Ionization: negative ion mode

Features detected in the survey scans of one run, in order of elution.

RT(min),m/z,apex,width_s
13.80,159.871,1.7e1,4
13.80,102.945,1.6e1,17
13.80,481.325,1.4e1,5
13.82,178.866,2.3e1,9
13.83,263.165,3.7e1,11
13.83,903.682,2.1e1,10
13.83,136.875,5.8e1,29
13.83,572.431,1.3e1,4
13.83,127.868,1.0e1,4
13.84,134.882,4.9e1,4
13.84,160.844,3.2e1,5
13.84,314.725,1.2e1,4
13.85,174.828,5.2e1,10
13.85,407.264,2.0e1,8
13.86,406.275,3.3e1,5
13.87,195.805,2.0e1,6
13.88,206.827,1.3e1,3
13.88,100.932,4.0e1,4
13.90,180.858,2.2e1,5
13.91,161.866,1.5e1,6
13.92,353.204,2.7e1,2
13.92,765.596,1.4e1,4
13.94,263.161,3.3e1,3
13.94,314.732,1.4e1,4
13.95,903.667,2.7e1,5
13.97,134.884,6.5e1,5
13.97,485.278,4.9e1,9
13.97,293.175,2.5e1,8
13.97,117.928,2.4e1,24
13.97,137.007,1.8e1,4
13.97,320.743,1.2e1,8
13.98,125.926,1.2e1,5
13.99,138.872,5.5e1,25
13.99,465.336,3.1e1,5
13.99,168.835,8.9e1,5
13.99,325.187,5.1e1,15
13.99,160.844,2.9e1,16
13.99,162.842,1.9e1,10
14.01,118.899,1.1e1,5
14.02,669.488,1.6e1,3
14.02,437.338,1.2e1,4
14.02,265.151,1.2e1,6
14.02,144.920,1.1e1,4
14.04,178.870,2.9e1,3
14.05,486.295,1.8e1,5
14.05,697.479,1.4e1,3
14.05,902.676,4.7e1,5
14.05,263.164,2.9e1,7
14.05,465.325,2.0e1,4
14.05,885.669,1.5e1,3
14.06,134.877,4.9e1,5
14.06,137.009,1.9e1,3
14.06,199.802,1.1e1,6
14.07,326.764,1.3e1,5
14.08,324.759,1.5e1,5
14.09,407.268,2.0e1,7
14.10,140.870,2.0e1,13
14.10,199.805,1.1e1,3
14.10,174.830,6.2e1,23
14.10,421.222,1.3e1,6
14.11,293.180,3.1e1,10
14.11,406.265,3.0e1,3
14.11,162.836,2.1e1,2
14.12,465.335,3.0e1,8
14.13,902.667,6.0e1,4
14.13,174.833,5.3e1,5
14.13,495.341,1.2e1,6
14.14,572.422,1.4e1,7
14.14,171.834,1.3e1,23
14.14,437.330,1.3e1,5
14.14,114.945,1.3e1,8
14.16,112.985,1.9e1,13
14.16,182.861,1.8e1,4
14.16,904.685,1.7e1,10
14.16,127.870,1.1e1,10
14.17,263.167,3.2e1,16
14.17,180.863,2.5e1,10
14.18,164.834,1.1e1,4
14.19,134.883,7.2e1,8
14.19,136.873,6.3e1,22
14.19,102.935,1.9e1,6
14.20,314.733,2.1e1,6
14.21,161.869,1.7e1,6
14.21,421.219,1.6e1,5
14.21,159.873,1.3e1,4
14.22,697.523,1.3e1,6
14.24,195.812,2.1e1,11
14.25,114.935,1.4e1,5
14.26,902.677,6.0e1,8
14.26,161.869,1.7e1,6
14.27,765.620,2.0e1,4
14.27,178.864,2.0e1,9
14.27,176.829,2.3e1,11
14.27,159.868,1.5e1,3
14.28,467.324,1.6e1,9
14.29,485.281,4.7e1,5
14.30,182.859,2.1e1,4
14.30,118.923,1.4e1,5
14.31,140.868,2.2e1,10
14.32,607.277,1.8e1,6
14.32,125.874,1.2e1,6
14.32,326.190,2.1e1,5
14.33,199.848,1.4e1,7
14.33,164.836,1.2e1,5
14.34,136.876,6.2e1,4
14.34,180.867,3.2e1,10
14.34,206.829,1.3e1,3
14.34,102.911,1.2e1,8
14.37,406.279,3.7e1,6
14.37,162.839,2.2e1,6
14.37,159.870,1.8e1,5
14.38,316.731,1.8e1,5
14.38,118.920,1.4e1,3
14.38,125.928,1.9e1,10
14.39,887.649,1.6e1,5
14.40,197.804,2.5e1,4
14.41,134.882,6.8e1,11
14.41,481.325,2.5e1,6
14.42,902.670,7.6e1,11
14.42,653.264,1.9e1,7
14.42,328.756,1.2e1,6
14.43,451.328,2.7e1,11
14.43,465.327,2.5e1,4
14.43,176.833,2.4e1,4
14.43,406.265,3.9e1,3
14.44,903.678,5.5e1,14
14.46,161.868,2.1e1,5
14.46,671.522,1.2e1,6
14.47,293.177,4.6e1,7
14.47,117.930,2.4e1,4
14.47,698.495,1.5e1,5
14.48,174.830,6.1e1,21
14.48,136.876,5.5e1,5
14.48,180.862,2.9e1,12
14.48,465.339,2.7e1,3
14.48,176.826,2.4e1,7
14.49,137.006,1.8e1,14
14.49,697.531,1.6e1,6
14.49,163.864,1.4e1,5
14.49,473.332,2.5e1,4
14.50,904.675,2.5e1,5
14.50,182.859,2.5e1,6
14.50,467.336,1.8e1,5
14.50,101.937,1.4e1,3
14.51,325.184,8.2e1,35
14.51,904.699,3.4e1,4
14.51,140.869,1.6e1,6
14.51,667.523,1.2e1,5
14.51,321.213,1.2e1,4
14.52,178.864,1.9e1,11
14.54,294.189,1.2e1,6
14.54,765.608,2.5e1,5
14.54,171.837,1.5e1,12
14.54,329.129,1.5e1,6
14.55,125.930,1.7e1,3
14.55,670.488,1.4e1,4
14.56,902.681,9.1e1,8
14.56,162.843,2.6e1,6
14.56,669.500,2.5e1,3
14.56,886.680,1.1e1,3
14.58,102.949,1.4e1,7
14.59,136.872,6.2e1,4
14.59,180.858,2.4e1,4
14.59,437.336,1.9e1,16
14.61,127.871,1.2e1,4
14.62,293.176,6.2e1,9
14.62,197.808,2.3e1,7
14.62,195.814,2.0e1,6
14.62,691.393,1.9e1,3
14.64,136.875,5.4e1,8
14.65,293.181,6.1e1,4
14.65,101.931,1.9e1,5
14.65,339.200,1.2e1,4
14.65,153.872,1.1e1,4
14.65,700.510,1.2e1,7
14.66,765.611,2.5e1,6
14.66,321.215,1.8e1,5
14.66,905.692,1.4e1,4
14.67,670.502,1.8e1,11
14.67,409.244,1.5e1,3
14.67,137.010,1.5e1,11
14.70,684.501,1.6e1,3
14.70,915.663,1.4e1,9
14.70,112.981,1.3e1,4
14.71,174.827,5.4e1,8
14.71,671.256,3.2e1,7
14.71,199.804,1.5e1,5
14.71,699.540,1.4e1,4
14.72,138.874,2.8e1,5
14.72,409.254,1.3e1,7
14.73,176.829,2.2e1,4
14.73,886.681,1.7e1,9
14.74,903.681,7.5e1,9
14.74,451.338,3.2e1,5
14.74,766.585,1.9e1,4
14.74,845.615,1.5e1,11
14.75,325.181,7.2e1,4
14.75,178.864,2.2e1,8
14.75,137.004,1.4e1,4
14.76,326.189,2.0e1,5
14.76,905.692,1.4e1,3
14.76,888.656,1.7e1,9
14.76,874.673,1.3e1,9
14.76,297.242,1.2e1,3
14.77,134.886,6.3e1,5
14.77,117.929,2.9e1,7
14.77,180.862,2.9e1,17
14.77,765.605,2.6e1,8
14.77,466.344,1.2e1,3
14.78,669.506,2.5e1,4
14.79,485.281,6.2e1,19
14.79,160.841,2.2e1,7
14.79,482.320,1.2e1,5
14.80,195.816,2.1e1,7
14.80,178.859,1.9e1,5
14.81,138.873,3.1e1,3
14.82,134.894,4.9e1,3
14.83,136.875,4.8e1,5
14.83,137.008,1.2e1,4
14.84,683.527,3.3e1,4
14.84,492.102,3.3e1,6
14.85,200.857,2.1e1,7
14.86,931.675,1.1e1,3
14.87,713.497,2.0e1,6
14.87,127.870,1.1e1,9
14.87,138.869,3.4e1,3
14.87,318.731,1.8e1,3
14.87,101.930,1.8e1,8
14.87,114.935,1.6e1,3
14.87,667.514,1.4e1,5
14.87,326.183,1.2e1,6
14.88,915.633,2.3e1,5
14.88,486.282,1.9e1,3
14.89,117.925,3.3e1,7
14.89,885.660,2.9e1,3
14.89,178.857,2.5e1,4
14.89,917.662,1.9e1,5
14.89,102.945,1.9e1,7
14.89,573.424,1.6e1,3
14.91,887.657,2.5e1,5
14.91,421.231,1.6e1,9
14.91,466.347,1.3e1,5
14.92,467.316,2.3e1,7
14.92,161.866,2.0e1,10
14.92,118.899,1.7e1,9
14.92,527.435,1.1e1,5
14.93,465.337,4.6e1,10
14.93,481.327,3.3e1,5
14.93,684.521,2.6e1,3
14.93,208.826,2.5e1,5
14.93,495.313,1.7e1,5
14.93,685.537,1.6e1,5
14.93,493.099,1.5e1,8
14.94,163.866,1.2e1,10
14.95,494.102,4.0e1,18
14.95,885.675,3.0e1,3
14.95,112.986,2.4e1,16
14.96,325.182,5.5e1,14
14.96,492.111,4.2e1,5
14.96,199.800,1.5e1,8
14.96,164.835,1.3e1,5
14.97,697.504,2.8e1,5
14.98,162.838,3.2e1,5
14.98,138.874,2.6e1,8
14.98,699.487,2.0e1,10
14.98,766.604,1.8e1,5
14.98,114.937,1.8e1,7
14.98,441.333,1.2e1,3
14.98,199.853,3.5e1,11
14.99,168.837,8.6e1,31
14.99,134.894,5.9e1,4
15.00,113.928,1.8e1,7
15.00,859.626,1.5e1,2
15.01,437.330,2.6e1,8
15.01,888.670,2.1e1,13
15.02,845.591,2.6e1,4
15.02,747.530,1.1e1,6
15.03,162.842,2.9e1,10
15.03,182.860,2.2e1,6
15.04,929.653,2.3e1,6
15.04,916.648,2.0e1,4
15.05,117.928,4.1e1,13
15.05,711.510,2.5e1,5
15.05,113.925,1.8e1,6
15.06,451.329,3.8e1,5
15.06,885.683,3.1e1,7
15.06,886.681,2.8e1,7
15.06,832.618,2.0e1,4
15.06,496.098,1.3e1,5
15.06,685.552,1.3e1,3
15.06,482.331,1.1e1,6
15.07,101.936,2.4e1,6
15.07,990.554,1.4e1,6
15.07,955.565,1.1e1,6
15.08,765.631,3.0e1,4
15.09,481.328,4.3e1,8
15.09,208.824,2.5e1,11
15.09,138.868,2.1e1,4
15.09,465.335,4.6e1,6
15.09,125.927,2.7e1,15
15.09,136.899,1.9e1,4
15.09,216.858,1.4e1,4
15.10,174.830,6.4e1,46
15.10,263.165,6.1e1,25
15.10,485.279,5.5e1,7
15.10,832.644,2.4e1,4
15.10,199.802,1.7e1,5
15.10,655.427,1.6e1,3
15.11,1028.546,2.6e1,4
15.11,349.238,1.7e1,3
15.11,671.492,1.1e1,2
15.12,118.901,2.5e1,5
15.12,943.703,2.0e1,4
15.13,709.543,2.1e1,6
15.13,411.279,1.5e1,4
15.13,184.859,1.4e1,4
15.13,127.876,1.3e1,4
15.14,915.651,2.9e1,4
15.14,294.185,1.7e1,17
15.14,112.983,2.6e1,12
15.14,944.690,1.5e1,4
15.15,136.882,5.6e1,7
15.15,669.502,3.7e1,8
15.15,523.347,1.4e1,5
15.15,701.515,1.3e1,4
15.16,199.851,3.7e1,6
15.16,874.674,2.7e1,6
15.17,439.251,2.8e1,6
15.18,134.887,7.0e1,3
15.18,451.340,4.7e1,10
15.18,684.514,3.9e1,3
15.18,915.668,3.0e1,4
15.18,118.899,1.4e1,7
15.19,138.873,2.4e1,4
15.19,766.613,1.9e1,5
15.19,125.873,1.5e1,4
15.19,206.827,1.3e1,5
15.20,406.276,6.5e1,3
15.20,396.260,4.6e1,5
15.20,162.839,2.9e1,4
15.20,925.247,2.2e1,3
15.20,144.917,1.7e1,11
15.20,683.506,6.5e1,11
15.20,481.334,4.3e1,5
15.20,831.611,3.6e1,4
15.20,845.638,3.6e1,3
15.20,326.186,1.5e1,6
15.20,443.295,1.2e1,5
15.21,905.676,3.3e1,9
15.21,957.607,2.8e1,10
15.21,670.515,2.8e1,8
15.21,114.936,2.2e1,3
15.21,839.382,1.3e1,4
15.22,263.168,6.7e1,5
15.22,847.614,1.1e1,4
15.23,113.927,1.9e1,5
15.23,992.559,1.3e1,6
15.24,765.615,4.4e1,7
15.25,845.625,4.4e1,6
15.25,765.632,3.4e1,3
15.25,486.286,2.0e1,7
15.25,683.515,6.0e1,6
15.25,1028.534,3.8e1,3
15.25,407.268,3.4e1,9
15.25,713.162,2.1e1,7
15.25,180.861,1.6e1,5
15.26,572.429,4.0e1,13
15.26,101.931,2.4e1,13
15.26,219.839,1.5e1,4
15.26,1039.584,1.3e1,5
15.27,325.183,5.3e1,5
15.27,885.669,5.0e1,11
15.27,667.516,3.3e1,7
15.27,933.686,2.3e1,7
15.27,889.657,1.9e1,8
15.27,719.566,1.8e1,6
15.28,172.832,9.1e1,11
15.28,293.179,8.7e1,50
15.28,339.198,2.2e1,7
15.29,505.191,1.2e1,4
15.30,930.635,1.9e1,6
15.30,219.843,1.5e1,4
15.31,492.112,5.2e1,5
15.31,174.827,4.6e1,4
15.31,886.685,3.9e1,6
15.31,114.932,2.2e1,10
15.31,299.255,1.8e1,3
15.31,451.331,4.7e1,12
15.31,699.498,4.2e1,9
15.31,697.481,3.6e1,4
15.31,208.833,1.8e1,6
15.32,670.503,3.4e1,5
15.32,197.811,2.9e1,4
15.32,668.513,2.6e1,6
15.33,467.318,4.5e1,16
15.33,846.614,3.1e1,9
15.33,955.594,2.4e1,3
15.33,713.187,2.0e1,6
15.34,479.373,6.5e1,9
15.35,200.856,2.9e1,10
